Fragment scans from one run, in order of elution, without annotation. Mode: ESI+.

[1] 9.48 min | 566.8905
72.0819 9
95.0890 13
119.0872 14
158.9634 37
173.1302 19
205.1547 9
226.9518 100
227.9570 11
362.9270 12
367.1744 10

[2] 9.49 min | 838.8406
198.0873 19
226.9492 76
362.9240 72
430.9155 100
431.9164 30
432.9165 19
493.1584 27
498.9090 25
769.4793 28
769.4878 38

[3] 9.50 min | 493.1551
200.9510 25
209.0834 17
242.2869 17
258.0693 100
258.2795 16
259.0689 42
276.0896 19
292.2333 19
491.2961 18
493.1564 19

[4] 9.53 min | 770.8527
158.9629 10
187.2317 13
226.9488 100
227.9548 17
249.1569 10
362.9241 66
393.3111 12
430.9117 27
431.9188 16
566.8856 10

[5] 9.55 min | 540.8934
133.0037 14
158.9620 13
200.9513 100
257.1380 15
263.1341 13
264.2815 16
281.3033 13
336.9247 12
505.7847 17
537.6080 13

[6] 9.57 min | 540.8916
132.9872 16
145.1053 18
158.9650 26
200.9510 100
201.9544 16
202.9578 15
206.0368 16
310.9274 17
471.3354 20
481.2469 17

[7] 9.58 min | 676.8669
200.9495 31
226.9529 49
242.9269 24
336.9305 96
362.9251 25
404.9230 100
469.9210 26
472.9067 31
473.9081 32
540.8893 63

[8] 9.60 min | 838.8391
226.9480 65
362.9246 100
430.9133 97
441.2971 41
442.2974 43
498.8972 48
566.8928 33
771.5015 83
772.5038 33
773.5211 36

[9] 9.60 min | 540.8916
129.9894 13
158.9666 19
200.9503 100
201.9514 13
211.1350 15
226.9513 27
252.8713 13
271.2127 15
287.1158 13
337.1891 18

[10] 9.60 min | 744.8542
200.9469 61
201.9542 31
226.9508 47
227.9492 35
311.9307 33
336.9234 100
404.9150 58
472.9057 71
540.8831 68
570.4791 32

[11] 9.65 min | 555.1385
113.0192 22
146.9687 18
179.1042 17
209.1127 49
216.9153 21
224.0985 19
224.1362 100
226.1350 16
226.9569 20
353.1690 16

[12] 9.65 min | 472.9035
54.9732 12
158.9620 14
159.9687 13
200.9510 100
201.1772 11
201.9543 13
245.0648 12
433.3029 13
469.5294 12
471.3278 13

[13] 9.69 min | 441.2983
108.8726 13
158.9628 12
189.0135 13
226.9482 14
315.1454 30
316.1725 13
317.1535 21
335.2137 14
439.2290 14
441.2918 100

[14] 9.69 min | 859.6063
158.9617 6
226.9493 15
294.9395 5
362.9097 5
364.9257 5
404.9167 5
441.2963 100
442.2983 49
443.2955 11
446.9119 5

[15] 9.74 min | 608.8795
133.9892 10
158.9604 14
193.0771 10
200.9510 100
209.0868 10
226.9478 20
227.9553 13
336.1994 10
336.9271 16
501.3465 10

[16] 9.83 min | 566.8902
158.9619 57
205.1566 5
226.9496 100
252.8802 6
294.9406 10
322.2211 7
360.8544 6
362.9235 9
365.2988 6
460.3108 6

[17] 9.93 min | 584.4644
136.1105 9
158.9642 14
200.9524 10
224.1352 23
226.9523 28
242.9315 9
243.9381 9
288.0835 17
581.3900 9
584.4684 100

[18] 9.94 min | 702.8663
158.9630 13
226.9508 100
227.9492 7
271.9219 5
294.9382 20
310.1696 5
346.2438 5
362.9261 40
367.3386 5
430.9181 17

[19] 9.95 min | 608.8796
150.1297 16
200.9499 68
226.9528 39
243.9413 16
265.9629 22
336.9264 100
404.9124 36
472.9248 23
524.2790 15
542.4412 14

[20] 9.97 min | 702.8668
90.9788 5
158.9619 22
226.9507 100
227.9539 11
249.0945 6
264.2597 6
294.9380 23
295.9404 8
362.9258 37
430.9120 14

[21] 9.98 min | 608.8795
119.0884 13
200.9518 100
201.9483 13
226.9523 11
265.9587 17
269.9495 11
336.9290 28
605.4734 13
606.3846 12
606.4371 14

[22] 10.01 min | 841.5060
158.9615 5
226.9516 18
362.9281 14
430.9144 34
431.9169 8
498.9052 9
773.5222 100
774.5291 59
775.5258 21
795.5114 8

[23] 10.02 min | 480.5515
158.9772 5
173.0272 4
189.0453 4
242.2838 5
252.8759 4
342.2899 4
372.1731 4
437.3705 5
472.7806 3
480.5504 100

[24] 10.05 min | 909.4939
226.9514 32
362.9206 47
430.9196 100
431.9172 12
498.8995 35
566.8848 28
773.5135 40
774.5041 44
776.5453 12
795.5258 15

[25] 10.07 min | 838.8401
158.9618 16
226.9489 74
294.9387 36
362.9240 42
430.9140 100
498.8971 20
634.8792 11
773.5138 40
774.5212 14
775.5413 13

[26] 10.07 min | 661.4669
129.9858 7
195.0961 7
226.9501 11
243.9444 7
389.1972 7
405.2286 17
490.3409 11
643.5004 11
659.5693 8
661.4669 100

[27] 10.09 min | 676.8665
200.9538 55
226.9507 51
336.9322 100
362.9587 22
401.9440 29
404.9155 69
472.9044 68
485.3127 24
540.9005 23
674.6099 26

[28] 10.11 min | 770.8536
226.9521 26
362.9294 27
430.9182 100
498.9025 83
500.9028 11
566.8297 17
566.8924 40
567.9014 15
634.8749 15
702.6484 11

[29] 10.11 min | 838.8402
226.9498 78
294.9406 38
362.9292 72
430.9158 100
431.9310 14
498.9081 26
500.9045 13
566.8909 17
773.5186 23
774.5346 21

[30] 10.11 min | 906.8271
226.9506 48
362.9261 46
430.9147 100
431.9267 19
490.4107 14
498.9028 50
566.8987 42
567.8877 18
634.8835 21
773.5183 18

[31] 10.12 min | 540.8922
135.0099 21
140.1429 14
158.9657 30
197.9728 17
198.9878 19
200.9524 100
252.9007 15
268.9569 16
441.3703 14
538.6890 14

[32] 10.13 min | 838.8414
294.9282 19
362.9268 31
393.3010 57
430.9131 64
498.9088 39
566.8895 100
634.8754 51
702.8591 26
770.8442 33
773.5088 34

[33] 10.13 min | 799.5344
121.0969 19
122.1042 13
226.9523 28
309.1534 13
362.9347 18
469.3664 17
605.3937 26
754.3347 13
797.4902 14
799.5385 100

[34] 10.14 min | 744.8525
226.9494 50
336.9218 80
362.9228 26
401.9404 50
405.9213 32
472.9019 81
480.5518 28
540.8948 30
741.5381 100
742.5402 50

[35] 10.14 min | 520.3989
136.1055 17
210.1128 20
223.1434 19
226.9528 21
242.2815 17
265.9715 18
268.3103 20
395.3152 24
477.1331 18
520.3976 100

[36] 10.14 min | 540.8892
95.0494 17
130.9908 19
158.9811 18
163.1460 17
200.9497 100
226.9486 20
330.2128 18
351.1824 18
402.2663 19
408.1555 17

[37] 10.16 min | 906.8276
226.9509 35
294.9386 24
362.9282 100
430.9165 77
498.8989 80
566.8884 36
634.8890 22
702.8586 18
773.5201 32
904.4808 16

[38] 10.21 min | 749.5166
226.9452 27
230.9292 19
243.9461 19
353.8936 20
505.2343 22
665.6064 18
709.3713 26
719.0944 21
747.5179 63
749.5200 100

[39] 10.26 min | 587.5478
200.9549 9
226.9482 16
242.2041 9
242.9294 8
265.9748 12
268.9399 12
305.2014 8
420.2866 9
448.3710 9
587.5504 100

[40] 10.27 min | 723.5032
146.0342 13
200.9534 12
226.9523 29
227.9615 13
321.1512 13
327.2178 12
472.9298 20
685.4329 13
721.5204 18
723.4983 100

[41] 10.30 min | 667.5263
226.9486 56
271.0855 19
327.0527 17
370.2572 21
387.3433 18
430.9245 18
598.4890 70
599.4827 21
620.4574 22
667.5332 100

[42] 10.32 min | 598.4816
137.1181 16
158.9652 20
160.9680 15
221.1424 20
226.9483 69
243.9523 15
294.9332 16
322.2453 13
326.9101 15
598.4816 100

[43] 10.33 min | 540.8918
111.1112 13
129.9912 14
170.9688 12
200.9533 100
226.9502 14
265.9665 25
284.2852 13
286.2516 12
427.2526 12
539.3916 15

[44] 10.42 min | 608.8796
158.9627 24
200.9495 100
226.9479 34
243.9351 21
263.2580 22
336.9247 28
340.3505 24
576.3937 20
605.4528 23
606.4333 33

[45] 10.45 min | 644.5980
158.9594 13
200.9507 15
202.9503 11
226.9506 19
244.9736 10
329.2500 13
371.1643 21
389.2509 12
577.3385 12
644.5956 100

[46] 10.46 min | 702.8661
158.9599 9
226.9484 100
294.9316 12
362.9234 22
430.9085 6
431.8987 6
663.7030 6

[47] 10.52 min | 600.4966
117.0704 19
151.1355 18
158.9620 18
159.9698 20
166.1284 18
226.9503 65
362.9320 30
372.0211 18
487.2172 25
600.4926 100

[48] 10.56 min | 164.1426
120.0807 19
121.0920 14
134.0953 100
135.1016 92
136.0423 13
136.1061 20
146.0913 14
148.1089 14
149.1179 44
164.1396 27

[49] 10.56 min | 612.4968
122.9584 9
200.9496 10
226.9467 19
228.9454 10
235.1255 6
243.9406 6
270.9795 6
297.2213 6
538.4174 7
612.4969 100

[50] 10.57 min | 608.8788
129.9900 17
150.1336 16
172.1193 19
180.9580 19
183.9775 17
200.9513 100
226.9480 39
228.9472 26
294.9263 17
336.9227 31

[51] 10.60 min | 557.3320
180.1102 11
200.9494 11
209.1131 100
210.1182 11
225.0905 11
226.9481 12
227.1250 10
322.2494 13
445.2026 14
557.3293 42

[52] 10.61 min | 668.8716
158.9637 23
226.9500 100
335.2516 26
362.9294 45
369.1673 18
430.9132 51
498.9022 27
506.0086 18
534.4094 19
601.5126 22

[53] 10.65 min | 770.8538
158.9628 14
226.9498 100
294.9395 43
362.9252 97
403.2362 13
430.9164 52
431.9314 13
566.8809 16
767.5410 15
768.5384 12

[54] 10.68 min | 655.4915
200.9964 77
227.0017 100
281.2087 52
341.2879 56
405.0292 48
431.0207 56
588.6286 58
624.5990 55
652.0563 58
653.6092 73

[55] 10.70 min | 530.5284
107.9946 27
159.0012 44
191.9702 31
227.0027 100
253.2087 29
266.0233 29
313.3477 31
333.3094 34
394.3901 27
465.4420 34

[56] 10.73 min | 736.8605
158.9621 42
226.9501 97
313.2712 21
362.9268 40
430.9108 100
498.8939 27
600.4823 27
634.9001 20
702.8796 26
734.6600 20

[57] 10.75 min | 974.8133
226.9501 53
362.9254 89
430.9143 100
494.5628 75
495.5647 37
498.9019 54
566.8775 57
567.9022 19
634.8659 35
702.8585 27

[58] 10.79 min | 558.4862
126.0296 6
164.9146 6
200.9641 5
216.9242 5
219.0974 6
226.9514 10
227.9580 5
294.9378 5
540.4894 6
558.4850 100

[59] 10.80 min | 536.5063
105.0693 24
119.0876 36
123.1137 49
129.9873 53
159.1163 51
197.1294 25
200.9484 32
245.2245 35
262.2512 100
263.2540 39

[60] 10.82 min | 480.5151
119.0818 5
228.2359 6
254.2851 5
256.2725 5
286.3142 6
300.0567 5
425.2832 6
463.5334 5
478.4297 5
480.5165 100

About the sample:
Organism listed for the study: Scleractinia
MS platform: maXis
Study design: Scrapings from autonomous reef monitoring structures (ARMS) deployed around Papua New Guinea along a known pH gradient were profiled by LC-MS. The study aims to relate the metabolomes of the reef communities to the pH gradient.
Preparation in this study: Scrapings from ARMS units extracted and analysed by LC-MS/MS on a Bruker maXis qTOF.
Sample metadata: setting: coral reef with pH gradient, Papua New Guinea; material: ARMS unit scrapings; method: maXis qTOF LC-MS
Study: Papua New Guinea pH gradient ARMS
Tags: marine, coral, ARMS
